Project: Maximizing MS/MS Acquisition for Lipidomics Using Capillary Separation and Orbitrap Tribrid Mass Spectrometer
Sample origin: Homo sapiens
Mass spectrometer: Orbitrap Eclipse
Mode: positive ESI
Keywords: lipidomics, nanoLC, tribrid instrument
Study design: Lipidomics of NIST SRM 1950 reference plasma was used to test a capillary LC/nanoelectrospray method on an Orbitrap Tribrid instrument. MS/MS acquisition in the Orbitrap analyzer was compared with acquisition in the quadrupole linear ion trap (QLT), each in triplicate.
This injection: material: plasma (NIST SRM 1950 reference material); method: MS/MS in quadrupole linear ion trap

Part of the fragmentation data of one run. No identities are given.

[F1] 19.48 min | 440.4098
moz = [405.404,384.238,380.444,370.723,340.355,300.166,184.078,174.070,156.068,123.052,102.005,95.101,81.025,71.073]
i = [7.3,3.7,4.4,4.9,53.4,8.5,5.3,100.0,10.2,6.7,4.6,6.0,4.7,4.4]

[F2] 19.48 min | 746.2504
moz = [491.069,490.260,489.788,456.761,286.320,282.246,239.224,184.167,155.161,96.988,95.022,83.110,81.013,69.058]
i = [22.4,8.3,8.9,8.7,8.6,100.0,58.3,23.6,31.7,12.3,15.0,11.1,23.1,11.1]

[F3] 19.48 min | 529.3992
moz = [510.333,493.444,475.362,451.416,283.310,184.096,162.959,123.149,104.103,100.997,89.082,86.922,83.110,70.997]
i = [12.7,5.3,7.0,4.1,3.8,100.0,4.4,8.7,90.8,3.8,3.8,3.4,4.7,4.3]

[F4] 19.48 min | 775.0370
moz = [714.976,604.971,578.031,541.818,513.989,509.898,425.885,383.841,311.322,297.209,296.211,184.084,94.998,83.046]
i = [50.5,22.9,26.0,31.7,27.0,45.8,31.8,23.6,57.1,23.3,28.1,100.0,24.5,22.3]

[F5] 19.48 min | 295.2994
moz = [229.005,227.023,225.035,221.091,95.103,91.045,72.912,56.987]
i = [3.1,15.6,100.0,3.4,3.0,23.0,23.1,9.5]

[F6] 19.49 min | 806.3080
moz = [533.935,491.004,490.064,241.277,240.174,184.044,112.119,111.151,109.106,98.026,97.049,95.101,83.091,73.986]
i = [12.9,81.9,100.0,27.1,17.5,34.5,12.8,15.6,13.5,15.3,44.6,16.6,42.7,19.4]

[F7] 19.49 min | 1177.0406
moz = [937.145,850.370,834.536,819.567,795.003,780.994,778.520,692.257,673.307,335.669,277.060,206.179,108.008,104.033]
i = [61.6,32.4,48.7,36.5,100.0,46.9,46.0,41.8,38.7,48.3,62.8,32.8,53.2,37.0]

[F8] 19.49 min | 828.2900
moz = [797.325,768.260,711.173,683.127,669.186,655.083,641.109,627.117,613.098,599.063,598.038,585.034,570.032,557.017]
i = [78.9,40.3,69.6,38.1,100.0,61.4,63.2,59.7,62.3,51.5,36.5,53.5,36.6,53.9]

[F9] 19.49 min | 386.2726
moz = [368.339,299.990,296.130,240.029,239.033,226.021,224.955,222.078,221.096,168.056,166.987,149.040,91.080,72.930]
i = [22.0,33.9,16.0,52.7,41.3,100.0,87.7,47.9,37.2,19.7,30.0,24.3,26.4,21.5]

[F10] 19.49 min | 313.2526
moz = [225.002,149.036,99.055,90.998,56.989]
i = [4.1,49.3,7.2,100.0,6.0]

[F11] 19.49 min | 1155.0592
moz = [590.515,590.054,533.903,490.972,490.047]
i = [13.3,91.7,3.3,4.2,100.0]

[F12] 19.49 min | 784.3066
moz = [518.060,328.304,310.274,306.253,292.295,267.244,266.270,183.955,111.092,109.067,97.069,95.114,83.044,81.005]
i = [6.7,14.8,17.1,11.2,21.6,16.3,7.5,100.0,9.3,18.6,13.7,18.8,12.4,10.7]

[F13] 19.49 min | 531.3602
moz = [513.321,475.342,457.335,441.225,419.275,403.319,401.230,347.155,291.105,185.971,185.033,184.030,182.150,119.073]
i = [21.9,28.6,12.7,27.2,14.5,56.1,13.2,100.0,19.1,12.3,18.9,41.9,15.4,31.7]

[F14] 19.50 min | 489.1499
moz = [471.316,433.337,419.103,418.796,411.201,401.154,377.184,321.122,284.802,149.079,123.034,119.077,109.100,104.982]
i = [47.9,72.2,31.4,38.9,65.9,38.4,95.9,17.0,13.5,17.3,69.6,22.1,14.4,100.0]

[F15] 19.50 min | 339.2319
moz = [283.157,257.163,175.028,121.030,111.095,109.054,97.131,95.046,85.052,83.055,71.067,69.068,57.012,54.957]
i = [100.0,7.3,7.3,10.1,7.5,9.8,17.7,15.1,7.4,15.4,7.1,15.7,18.8,7.3]

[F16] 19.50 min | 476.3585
moz = [381.290,369.158,355.024,313.108,298.955,295.130,281.025,239.035,225.042,221.154,199.131,167.060,149.027,73.098]
i = [53.2,63.9,14.0,15.7,84.6,69.2,13.0,100.0,83.3,70.2,24.2,44.0,52.0,14.4]

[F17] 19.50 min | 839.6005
moz = [656.632,650.508,639.507,623.210,449.405,413.288,340.371,184.073]
i = [3.9,4.1,5.0,3.3,100.0,12.6,23.5,22.4]

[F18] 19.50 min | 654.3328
moz = [637.388,636.915,636.328,583.601,581.346,553.887,525.686,525.172,511.791,448.051,393.138,340.270,331.386,183.975]
i = [70.2,3.2,4.3,4.4,100.0,3.8,4.8,22.8,3.9,3.9,3.7,3.7,3.4,3.1]

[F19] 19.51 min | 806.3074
moz = [774.481,625.468,535.052,492.010,491.236,490.884,489.912,241.205,184.069,97.126,95.058,86.035,83.034,69.981]
i = [9.8,10.1,10.2,12.6,22.6,18.1,37.2,14.4,100.0,14.5,14.0,8.3,24.5,8.8]

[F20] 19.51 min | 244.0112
moz = [226.047,216.120,213.984,188.097,169.935,162.090,159.903,157.949,131.987,112.009,84.919,72.935,57.985,54.897]
i = [10.1,17.7,5.5,10.6,6.6,6.0,30.5,5.6,6.5,15.4,8.0,32.3,5.9,100.0]

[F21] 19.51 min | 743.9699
moz = [700.306,620.869,538.867,534.004,490.028,266.248,240.201,140.021,111.119,97.118,83.075,74.025,71.018,69.031]
i = [5.2,4.0,3.2,36.9,100.0,14.8,27.1,3.1,6.4,16.6,16.4,4.9,5.2,16.1]

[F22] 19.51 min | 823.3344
moz = [744.262,623.485,534.065,490.514,490.048,340.344,310.109,294.287,266.263,184.079,109.109,83.051,80.954,71.005]
i = [10.7,13.5,29.7,9.6,100.0,10.5,8.1,8.7,15.0,50.9,7.2,16.6,9.8,7.1]

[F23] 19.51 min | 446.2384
moz = [359.937,358.986,342.012,205.014,204.086,203.159,202.159,166.996,149.030,123.112,102.130,99.002,91.002,73.053]
i = [63.3,14.8,9.0,11.3,22.8,22.7,9.9,12.5,9.3,8.5,9.6,100.0,12.0,16.7]

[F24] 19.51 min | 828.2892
moz = [812.426,798.234,769.264,726.244,711.916,697.991,684.081,669.171,613.037,600.096,598.962,585.007,184.033,81.053]
i = [35.1,77.2,38.2,30.4,28.9,36.0,25.6,35.7,47.1,30.3,43.9,28.4,100.0,27.1]

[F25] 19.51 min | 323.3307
moz = [305.292,267.136,137.181,111.127,109.061,97.126,95.081,85.034,83.078,81.079,71.047,68.959,56.963,54.914]
i = [28.1,13.7,17.5,17.1,35.6,26.4,49.7,64.4,28.4,39.8,22.8,36.7,100.0,12.0]

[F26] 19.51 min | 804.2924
moz = [414.304,413.272,310.344,308.269,282.331,280.325,265.210,264.323,184.050,169.200,127.947,121.014,84.104,81.060]
i = [100.0,90.6,58.6,76.0,61.9,26.2,68.4,30.1,64.6,27.8,34.3,27.0,22.2,28.8]

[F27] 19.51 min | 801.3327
moz = [784.317,517.890,368.334,328.127,267.185,185.098,184.052,123.110,111.070,109.145,97.011,95.095,85.109,81.050]
i = [82.6,42.7,25.6,43.8,59.3,22.1,100.0,30.0,23.9,26.5,42.0,59.1,33.0,21.0]

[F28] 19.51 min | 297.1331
moz = [283.027,229.075,227.031,226.067,225.029,97.015,91.080,85.054,82.964,81.076,73.073,69.038,56.965,54.923]
i = [11.6,19.2,100.0,14.2,27.6,14.1,16.3,13.5,13.0,16.1,20.7,22.0,30.9,21.6]

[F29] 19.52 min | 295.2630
moz = [227.031,225.048,95.074,91.031,73.044,57.015]
i = [14.5,100.0,3.8,20.3,21.4,7.8]

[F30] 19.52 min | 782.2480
moz = [724.388,604.023,505.349,413.060,393.324,340.994,340.251,328.253,285.076,255.251,185.081,184.062,124.921]
i = [3.5,3.3,3.7,7.1,9.5,4.5,6.0,5.5,3.6,3.4,13.1,100.0,3.4]

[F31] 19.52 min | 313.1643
moz = [224.970,149.000,99.015,90.993,57.010]
i = [4.7,47.2,4.1,100.0,5.8]

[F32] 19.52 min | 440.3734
moz = [405.308,381.347,380.284,340.389,300.295,283.267,202.108,184.093,174.083,156.027,123.151,97.093,82.970,71.028]
i = [8.3,11.3,15.8,100.0,20.2,18.9,8.8,13.4,74.7,23.3,9.9,9.5,9.5,9.9]

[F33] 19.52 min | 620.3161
moz = [340.286,322.142,310.161,292.299,267.278,266.324,183.999,151.971,109.102,99.053,97.121,95.098,83.065,80.980]
i = [17.1,33.1,53.6,100.0,26.4,19.8,41.7,14.0,16.4,19.4,15.1,25.2,19.8,15.0]

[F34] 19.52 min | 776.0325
moz = [717.969,580.980,544.807,516.965,516.544,512.904,485.715,470.766,428.730,402.753,386.755,283.299,184.031,142.075]
i = [58.4,38.8,57.2,30.5,23.4,100.0,47.8,32.3,32.1,21.5,59.0,31.8,24.9,33.8]

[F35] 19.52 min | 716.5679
moz = [573.482,512.035,490.139,469.876,467.379,385.955,383.138,291.112,184.048,177.077,133.029,119.108,109.094,89.001]
i = [52.4,24.8,25.9,39.5,76.2,23.1,47.4,27.6,100.0,27.3,41.8,28.8,27.1,42.0]

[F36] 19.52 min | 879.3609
moz = [759.068,534.135,511.036,490.015,475.334,418.101,306.826,266.152,110.982,109.049,95.117,90.050,82.994,74.048]
i = [4.5,7.1,4.9,18.7,4.7,5.4,5.0,6.0,6.5,6.2,4.7,4.9,9.6,100.0]

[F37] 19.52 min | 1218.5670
moz = [912.775,828.900,828.250,762.427,696.146,671.372,654.148,626.387,625.672,470.344,415.195,413.304,324.989,140.886]
i = [15.4,16.8,30.9,15.4,22.6,14.5,14.7,20.2,14.8,19.8,15.4,100.0,14.7,27.7]

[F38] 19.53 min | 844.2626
moz = [826.010,799.718,674.105,672.329,661.345,642.244,600.625,590.039,443.461,323.204,293.230,184.055,156.107,124.934]
i = [26.5,18.1,23.8,18.3,46.8,23.8,22.8,100.0,28.8,33.0,65.7,82.5,23.7,20.6]

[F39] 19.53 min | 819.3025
moz = [739.415,281.155,280.123,263.247,253.304,184.116,155.161,137.090,125.033,123.163,108.975,95.100,83.085,81.012]
i = [32.6,51.0,39.3,100.0,35.7,93.9,71.6,40.6,38.4,42.9,47.8,56.6,39.9,68.4]

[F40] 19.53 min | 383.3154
moz = [268.204,123.132,111.081,110.117,109.022,97.084,96.076,95.109,85.044,81.054,72.065,71.048,69.095,57.032]
i = [26.0,16.8,17.8,19.1,32.3,36.2,23.5,59.5,49.1,40.6,21.8,72.3,16.3,100.0]

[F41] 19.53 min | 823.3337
moz = [806.653,534.383,491.165,490.059,424.304,423.415,328.375,308.044,184.846,184.069,112.089,95.130,86.027,83.000]
i = [5.9,3.7,7.4,16.5,18.5,11.7,4.9,3.5,8.8,100.0,6.2,4.3,6.7,6.6]

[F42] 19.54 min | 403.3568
moz = [299.982,296.126,240.094,239.097,226.015,225.010,222.066,221.088,166.972,149.019,137.024,100.073,99.089,56.974]
i = [36.4,70.0,49.6,44.4,85.0,77.4,39.0,39.6,26.9,29.8,100.0,27.7,59.4,21.7]

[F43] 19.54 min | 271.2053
moz = [271.206,229.172,215.105,201.093,197.050,147.014,142.085,135.060,109.030,98.936,95.128,81.057,70.979,56.963]
i = [100.0,9.8,12.2,8.6,8.9,16.9,13.6,9.0,9.5,9.1,13.3,8.3,12.7,11.0]

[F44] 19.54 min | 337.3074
moz = [319.179,281.209,277.222,249.095,151.108,123.087,111.089,109.126,97.121,95.079,83.035,81.087,69.017,57.013]
i = [100.0,86.2,40.9,54.3,36.4,56.0,42.3,82.2,52.6,72.9,67.4,62.8,51.6,99.3]

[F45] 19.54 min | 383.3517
moz = [285.355,267.237,249.283,151.119,137.114,123.102,111.143,109.134,95.100,83.069,81.078,67.043,57.044,55.015]
i = [6.6,29.5,8.0,5.8,12.6,26.5,22.1,52.5,75.5,38.0,50.1,20.2,100.0,7.1]

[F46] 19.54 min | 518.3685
moz = [502.346,366.246,184.017,159.056,86.090]
i = [18.1,3.5,100.0,3.3,4.7]

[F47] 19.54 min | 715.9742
moz = [606.043,592.005,578.929,542.872,514.727,510.867,495.984,490.067,483.750,468.982,441.670,426.811,399.792,384.804]
i = [50.0,22.1,75.5,54.7,43.7,92.4,21.4,59.7,26.6,29.4,27.3,100.0,41.4,86.2]

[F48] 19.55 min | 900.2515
moz = [868.146,854.328,840.291,782.022,752.468,729.052,632.099,595.980,485.019,444.805,430.734,312.880,282.012,279.093]
i = [19.7,38.7,100.0,25.3,17.2,16.0,24.5,15.1,15.1,18.8,15.8,18.9,15.6,23.2]

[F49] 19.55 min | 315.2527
moz = [315.252,226.196,203.116,185.032,149.006,139.072,121.121,97.096,92.056,91.094,81.016,71.026,57.030,54.962]
i = [100.0,22.4,92.9,28.7,38.1,82.0,43.7,25.1,21.1,38.9,29.9,38.3,51.6,29.2]

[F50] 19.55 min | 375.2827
moz = [357.263,333.163,319.110,301.200,287.110,225.014,165.003,151.036,109.138,98.987,95.085,69.017,56.939]
i = [3.2,3.1,34.5,3.1,3.6,10.9,100.0,3.6,4.6,8.1,3.2,3.2,4.5]

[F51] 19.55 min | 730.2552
moz = [686.342,534.039,490.015,252.288,226.229,111.134,97.082,85.120,83.032,74.009,70.972,69.016]
i = [5.8,34.9,100.0,11.6,20.9,7.2,15.8,4.5,15.2,7.1,6.0,16.1]

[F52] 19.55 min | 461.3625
moz = [443.271,425.373,401.426,383.378,205.127,187.101,173.041,151.001,149.001,137.075,123.064,95.074,81.037,70.999]
i = [23.2,21.8,47.3,100.0,34.6,38.6,41.3,24.4,25.0,23.9,21.7,34.3,25.6,21.5]

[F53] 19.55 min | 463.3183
moz = [446.041,445.428,430.135,407.182,403.318,359.947,358.932,342.219,341.859,166.924,149.034,123.145,91.032,73.079]
i = [5.9,13.4,36.4,11.9,7.4,100.0,33.8,6.3,11.7,8.3,12.2,7.1,13.5,17.9]

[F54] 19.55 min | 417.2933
moz = [361.190,305.164,249.144]
i = [100.0,41.7,8.5]

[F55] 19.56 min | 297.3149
moz = [282.824,227.134,226.070,225.031,133.114,97.049,91.035,83.090,81.045,72.982,71.016,69.056,57.019,54.946]
i = [15.7,100.0,16.6,36.5,19.7,21.1,29.8,26.3,19.4,25.0,29.1,33.1,47.2,27.5]

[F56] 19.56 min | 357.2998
moz = [339.184,287.000,283.283,121.066,114.978,111.079,95.118,93.014,91.057,83.022,72.924,70.962,69.091,56.952]
i = [24.6,88.7,25.5,25.7,100.0,30.1,27.7,26.4,58.0,37.3,53.8,33.9,31.8,57.5]

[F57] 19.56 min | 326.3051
moz = [326.302,308.290,284.350,183.086,121.028,95.134,88.041,85.015,83.085,81.054,71.073,59.994,58.996,57.032]
i = [100.0,5.7,7.6,11.3,8.1,8.8,56.9,9.2,8.7,8.9,18.7,29.2,27.6,24.3]

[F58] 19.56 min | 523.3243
moz = [505.320,487.565,463.755,463.296,403.239,381.307,365.215,222.970,185.088,184.065,105.091,104.090,86.065,81.034]
i = [30.2,6.3,4.3,40.7,4.2,6.4,11.6,4.1,27.6,100.0,17.6,65.5,6.2,6.1]

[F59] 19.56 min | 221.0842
moz = [208.967,195.195,177.075,148.968,139.029,121.091,111.048,107.095,93.080,92.031,91.065,75.008,73.010,56.993]
i = [9.3,4.3,8.1,100.0,4.4,7.5,4.6,6.0,13.5,5.4,22.5,13.2,23.7,6.8]

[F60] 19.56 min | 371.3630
moz = [357.703,355.184,300.996,285.031,166.930,148.992,147.016,129.039,110.991,101.051,91.076,73.028,71.031,56.961]
i = [12.9,13.7,12.5,40.4,7.3,8.1,41.3,100.0,74.4,46.9,24.8,22.5,21.7,17.7]
